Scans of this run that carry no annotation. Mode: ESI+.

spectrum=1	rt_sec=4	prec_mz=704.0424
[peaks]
602.0184   12
622.0311   6
644.0129   100
645.0149   16
//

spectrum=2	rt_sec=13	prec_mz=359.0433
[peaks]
112.8956   7
114.8923   5
126.9735   5
132.0030   34
146.0188   10
189.0612   11
199.9904   36
204.0244   25
226.0063   8
255.0326   25
257.0482   17
269.0482   100
270.0493   9
283.0267   5
287.0600   7
301.0396   37
315.0521   10
359.0429   62
//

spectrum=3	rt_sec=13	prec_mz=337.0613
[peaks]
80.9488   15
96.9217   31
132.0031   46
138.0521   17
146.0181   35
160.0343   11
162.0503   13
164.0288   11
164.9301   11
175.0447   17
178.0086   27
203.0769   48
204.0243   77
233.0515   24
235.0655   11
261.0462   16
279.0574   71
337.0621   100
//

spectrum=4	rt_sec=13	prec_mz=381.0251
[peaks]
80.9476   43
82.9448   15
96.9218   9
132.0016   8
140.9042   9
164.9303   25
191.0390   12
196.8687   9
199.9894   33
203.0527   100
207.0117   15
216.8889   9
255.0326   24
269.0508   10
309.0409   9
323.0199   23
337.0341   11
381.0239   38
//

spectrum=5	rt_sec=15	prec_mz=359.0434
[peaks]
126.9739   7
132.0031   26
146.0183   14
175.0461   7
178.0090   6
189.0604   7
199.9903   35
204.0240   23
226.0054   6
243.0314   8
255.0320   28
257.0481   18
269.0479   100
270.0516   8
283.0282   6
301.0383   36
315.0537   7
359.0435   59
//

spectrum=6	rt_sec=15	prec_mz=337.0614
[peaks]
132.0032   54
138.0524   16
146.0185   37
160.0341   10
175.0447   25
178.0090   25
189.0611   7
203.0763   31
204.0242   71
217.0557   8
221.0506   11
221.0864   7
233.0506   22
235.0666   9
247.0648   8
261.0447   11
279.0563   71
337.0618   100
//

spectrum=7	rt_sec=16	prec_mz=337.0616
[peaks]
132.0035   37
134.0199   5
138.0524   12
146.0189   42
160.0349   7
175.0440   19
178.0085   23
189.0603   5
203.0770   28
204.0243   68
217.0549   12
221.0513   10
233.0511   20
235.0672   7
247.0639   9
261.0465   14
279.0569   63
337.0620   100
//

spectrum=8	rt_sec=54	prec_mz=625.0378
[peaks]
477.9897   4
540.0058   11
622.0286   100
623.0318   17
//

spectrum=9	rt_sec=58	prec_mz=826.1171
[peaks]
188.0705   34
189.0737   4
205.0975   13
622.0286   100
623.0313   15
//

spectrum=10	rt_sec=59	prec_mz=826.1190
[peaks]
188.0707   35
189.0739   5
205.0975   15
622.0286   100
623.0319   14
//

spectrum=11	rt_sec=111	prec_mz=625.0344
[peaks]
540.0062   11
622.0288   100
623.0319   18
//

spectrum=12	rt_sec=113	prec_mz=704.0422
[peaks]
84.9613   5
582.0090   5
602.0246   9
644.0079   100
645.0114   20
//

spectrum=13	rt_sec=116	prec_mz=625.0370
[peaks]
477.9897   4
540.0060   11
622.0287   100
623.0321   18
//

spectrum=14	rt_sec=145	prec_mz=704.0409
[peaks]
602.0210   19
644.0094   100
645.0108   17
//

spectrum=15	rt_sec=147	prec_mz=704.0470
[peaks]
602.0212   10
644.0085   100
645.0144   24
685.9924   6
//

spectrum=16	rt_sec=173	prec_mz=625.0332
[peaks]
477.9897   4
540.0065   12
622.0286   100
623.0316   18
//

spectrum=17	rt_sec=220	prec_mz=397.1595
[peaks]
113.9635   1
234.1473   1
361.1823   9
397.1596   100
//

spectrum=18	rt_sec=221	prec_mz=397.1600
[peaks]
74.9346   1
361.1830   7
362.1861   1
397.1599   100
//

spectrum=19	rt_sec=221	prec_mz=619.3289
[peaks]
269.9355   4
289.9414   5
290.9283   5
331.9535   8
351.9594   7
353.9574   6
393.9708   20
413.9774   11
415.9715   15
455.9875   18
457.9831   7
475.9946   21
477.9898   36
540.0061   100
541.0108   8
558.0176   29
//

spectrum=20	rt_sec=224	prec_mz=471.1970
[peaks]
108.0449   1
113.0207   1
156.0782   1
218.0237   1
259.1167   1
287.1420   1
311.0792   2
352.9021   1
353.0906   2
354.0954   1
435.2224   10
436.2239   2
471.1965   100
//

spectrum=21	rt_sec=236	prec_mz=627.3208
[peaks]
540.0014   5
542.0073   7
624.0340   100
625.0317   17
627.3188   40
//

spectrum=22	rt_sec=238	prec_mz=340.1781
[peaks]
84.9612   94
340.1779   100
//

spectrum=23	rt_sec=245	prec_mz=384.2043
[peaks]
89.0581   8
133.0814   9
313.2096   6
381.6975   7
384.2032   100
//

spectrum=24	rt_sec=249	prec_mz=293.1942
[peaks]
72.0807   48
132.0670   11
153.0578   8
157.0551   10
158.0507   5
171.0691   13
175.0658   9
189.0812   15
193.0765   8
193.1225   7
194.0842   25
212.0956   94
213.1006   10
230.1060   100
231.1153   6
239.1078   5
248.1170   39
257.1173   5
//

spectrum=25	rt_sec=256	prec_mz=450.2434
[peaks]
89.0600   3
133.0853   2
144.0756   3
177.1100   3
277.0934   2
436.2670   3
447.2319   10
447.7393   7
450.2436   100
//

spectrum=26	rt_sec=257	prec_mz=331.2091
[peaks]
184.1137   1
187.0887   1
199.1241   1
210.0924   2
212.0969   1
227.0787   2
227.1184   7
228.1261   1
238.0875   1
240.0915   4
241.0979   2
255.1126   24
256.1163   2
283.1075   2
301.1161   1
329.1909   4
331.2086   100
//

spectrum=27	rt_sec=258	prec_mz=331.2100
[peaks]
91.0531   2
198.0753   1
210.0919   2
217.0774   1
227.1178   3
238.0844   2
255.1125   13
256.1149   3
266.0852   1
268.0944   3
273.1591   2
285.1277   2
329.1943   10
331.2095   100
//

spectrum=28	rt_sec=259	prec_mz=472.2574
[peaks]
80.9482   3
89.0600   4
133.0855   3
142.9394   4
144.0771   4
162.0890   4
177.1091   3
469.2430   8
469.7462   6
472.2560   100
//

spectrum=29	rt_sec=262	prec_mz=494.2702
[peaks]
133.0872   4
255.1125   3
332.2187   6
333.0613   6
385.0515   4
453.1902   3
464.2635   3
491.1576   53
491.2623   9
491.7654   4
492.1646   16
492.2973   4
494.2711   100
//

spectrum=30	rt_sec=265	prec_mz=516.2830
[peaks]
304.0984   4
513.2991   5
514.2921   12
516.2833   100
//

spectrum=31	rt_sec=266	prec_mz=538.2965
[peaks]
89.0588   4
166.0917   2
219.0751   2
535.2841   1
536.7836   2
538.2962   100
//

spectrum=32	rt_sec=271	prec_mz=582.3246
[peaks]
579.8126   4
582.3227   100
//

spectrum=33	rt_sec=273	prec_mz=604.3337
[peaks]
299.0904   2
299.1369   2
601.3308   3
601.8277   3
604.3360   100
//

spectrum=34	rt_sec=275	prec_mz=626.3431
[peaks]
541.0097   9
622.0291   4
623.0323   100
624.0329   28
626.3477   12
//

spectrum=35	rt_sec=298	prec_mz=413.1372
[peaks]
121.1013   4
142.9383   100
157.1010   5
159.1184   5
197.1335   20
213.1607   7
253.1948   13
254.1998   8
271.2068   4
//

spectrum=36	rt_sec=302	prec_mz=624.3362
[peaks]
477.9900   4
540.0068   11
622.0284   100
//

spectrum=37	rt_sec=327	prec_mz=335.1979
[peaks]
79.0550   7
105.0707   100
106.0723   12
139.0737   6
231.1345   7
243.1279   6
244.1377   4
295.1976   6
304.2243   9
335.1974   31
//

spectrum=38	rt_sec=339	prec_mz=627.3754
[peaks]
129.0540   4
135.1170   7
175.1480   7
215.1794   4
397.3090   19
398.3152   6
415.3218   18
416.3251   7
476.9962   4
477.9998   6
541.0289   4
542.0102   10
624.0343   100
625.0315   13
//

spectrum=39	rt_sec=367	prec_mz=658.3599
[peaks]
110.0591   8
135.1155   6
161.1319   5
192.1021   6
215.1786   7
217.1581   4
321.2599   10
337.2531   7
339.2674   37
340.2751   6
355.2654   9
448.3210   100
449.3251   21
464.3162   10
465.3138   5
466.3339   17
484.3443   7
//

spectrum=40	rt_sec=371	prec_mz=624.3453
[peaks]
255.2108   13
477.9888   5
540.0068   13
558.0171   4
622.0284   100
//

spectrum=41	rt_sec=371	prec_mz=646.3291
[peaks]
451.2848   12
452.2866   6
469.2932   100
470.2979   27
471.2977   6
511.3039   7
646.3254   12
//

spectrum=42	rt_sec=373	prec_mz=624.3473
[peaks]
477.9900   5
540.0060   11
622.0292   100
//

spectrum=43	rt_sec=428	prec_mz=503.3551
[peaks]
467.2963   13
468.2932   4
503.3556   100
//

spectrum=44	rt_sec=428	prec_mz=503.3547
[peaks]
291.2256   1
467.3006   4
468.3001   2
503.3556   100
//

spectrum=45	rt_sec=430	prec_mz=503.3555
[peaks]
319.2234   1
467.3022   3
503.3558   100
//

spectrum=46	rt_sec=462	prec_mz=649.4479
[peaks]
123.0398   5
649.4490   100
//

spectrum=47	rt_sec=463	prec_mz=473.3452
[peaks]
137.0598   1
140.0368   12
402.2670   2
471.2547   2
473.3449   100
//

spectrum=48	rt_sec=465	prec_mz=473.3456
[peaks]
137.0571   8
140.0370   37
179.0704   5
179.1070   4
473.3440   100
//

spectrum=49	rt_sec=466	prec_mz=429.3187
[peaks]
215.0519   7
311.2974   20
312.2994   5
355.2158   6
373.2234   7
429.3181   100
//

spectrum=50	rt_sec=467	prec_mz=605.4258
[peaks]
345.2399   6
603.3551   5
605.4244   100
//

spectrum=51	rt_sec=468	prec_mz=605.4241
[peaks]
315.1855   6
321.2352   5
605.4222   100
//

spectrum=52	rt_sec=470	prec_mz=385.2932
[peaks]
153.0549   3
181.0482   23
324.3248   8
385.2914   100
//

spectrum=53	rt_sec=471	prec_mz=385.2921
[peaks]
79.0554   3
109.0644   11
181.0509   6
297.2796   4
324.3281   4
337.2019   3
385.2929   100
//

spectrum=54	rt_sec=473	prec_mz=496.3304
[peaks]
139.0821   4
343.2250   4
433.2552   4
493.2769   7
496.3279   100
//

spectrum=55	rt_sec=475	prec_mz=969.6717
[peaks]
345.2262   5
969.6726   100
//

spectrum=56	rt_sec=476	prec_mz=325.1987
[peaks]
95.0856   29
166.0959   16
186.2217   100
187.2254   18
325.1993   60
//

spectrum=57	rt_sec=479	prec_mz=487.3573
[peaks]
80.9456   4
311.2934   6
343.2228   8
485.3272   8
487.3578   100
//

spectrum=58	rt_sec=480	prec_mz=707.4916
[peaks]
707.4914   100
//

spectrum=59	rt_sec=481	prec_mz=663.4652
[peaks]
136.0640   1
343.2234   2
425.2992   1
663.4661   100
//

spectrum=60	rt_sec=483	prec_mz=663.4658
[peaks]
136.0624   3
311.2924   3
317.2051   3
425.2856   2
661.4059   4
663.4672   100
//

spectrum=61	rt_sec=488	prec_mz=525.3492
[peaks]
279.2380   2
522.5961   11
522.8442   2
523.2934   3
523.6047   6
525.3509   100
//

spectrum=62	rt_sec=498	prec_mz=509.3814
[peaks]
193.1193   8
339.2491   15
340.2590   9
451.3027   9
475.3849   6
507.3434   8
509.3816   100
//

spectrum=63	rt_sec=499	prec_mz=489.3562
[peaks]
135.1159   11
153.1293   9
171.1446   11
193.1614   5
263.0463   27
264.0497   10
319.1114   66
320.1114   7
371.2532   6
375.1713   45
376.1770   14
431.2350   12
487.3482   15
489.3542   100
//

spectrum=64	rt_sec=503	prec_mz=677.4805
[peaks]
675.3881   3
677.4824   100
//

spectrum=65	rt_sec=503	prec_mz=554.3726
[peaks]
163.0729   2
283.2672   2
518.5441   2
550.6262   2
551.3871   2
551.6370   15
552.6393   5
554.3711   100
//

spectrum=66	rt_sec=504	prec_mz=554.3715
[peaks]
80.9476   2
107.9669   1
123.0420   1
137.0633   1
361.2324   1
447.2921   2
551.3610   1
551.6332   16
552.6326   5
554.3712   100
//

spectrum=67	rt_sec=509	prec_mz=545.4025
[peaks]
343.2167   3
389.2470   4
447.2905   5
507.3085   3
511.2740   6
543.3975   8
545.4025   100
//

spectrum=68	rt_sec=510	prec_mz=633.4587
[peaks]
343.2214   14
345.2377   8
519.2573   6
631.4412   4
633.4547   100
//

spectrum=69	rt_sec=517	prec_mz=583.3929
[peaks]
117.0901   2
157.1029   1
295.1442   1
563.3732   2
583.3936   100
//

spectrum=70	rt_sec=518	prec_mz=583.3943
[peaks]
109.0989   1
181.0969   1
389.2710   1
547.2953   1
558.0162   1
566.3862   1
581.3332   1
583.3929   100
//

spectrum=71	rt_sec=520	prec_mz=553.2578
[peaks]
361.2329   8
419.1853   4
550.5577   4
550.6295   100
551.6315   49
553.2572   84
//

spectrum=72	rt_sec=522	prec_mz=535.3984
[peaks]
80.9468   6
119.0861   7
221.1594   6
339.2525   100
340.2565   38
359.2913   6
423.1910   6
497.2804   7
499.3337   8
500.3358   7
533.3813   14
535.3975   19
//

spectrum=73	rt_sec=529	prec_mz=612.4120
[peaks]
224.1057   3
237.1124   3
251.0898   4
255.2324   3
279.2309   3
283.2634   13
295.1150   3
515.3044   5
609.3467   9
609.4309   3
610.3455   5
612.4139   100
//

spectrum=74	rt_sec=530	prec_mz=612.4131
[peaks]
123.0425   4
140.0692   5
177.0924   3
179.0685   4
181.0836   3
223.0954   4
237.1141   3
251.0875   4
279.2310   3
283.2634   11
284.2678   3
295.1524   3
329.1525   3
389.2516   3
609.3445   14
610.3439   7
610.4056   3
612.4146   100
//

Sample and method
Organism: Homo sapiens
MS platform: maXis
Preparation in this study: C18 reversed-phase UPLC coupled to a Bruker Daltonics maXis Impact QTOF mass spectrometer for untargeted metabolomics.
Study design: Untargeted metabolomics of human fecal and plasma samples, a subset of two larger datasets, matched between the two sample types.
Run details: method: C18 RP-UPLC, Bruker maXis Impact
Project: ONR Fecal match - ONR Plasma match
Keywords: human feces, human plasma
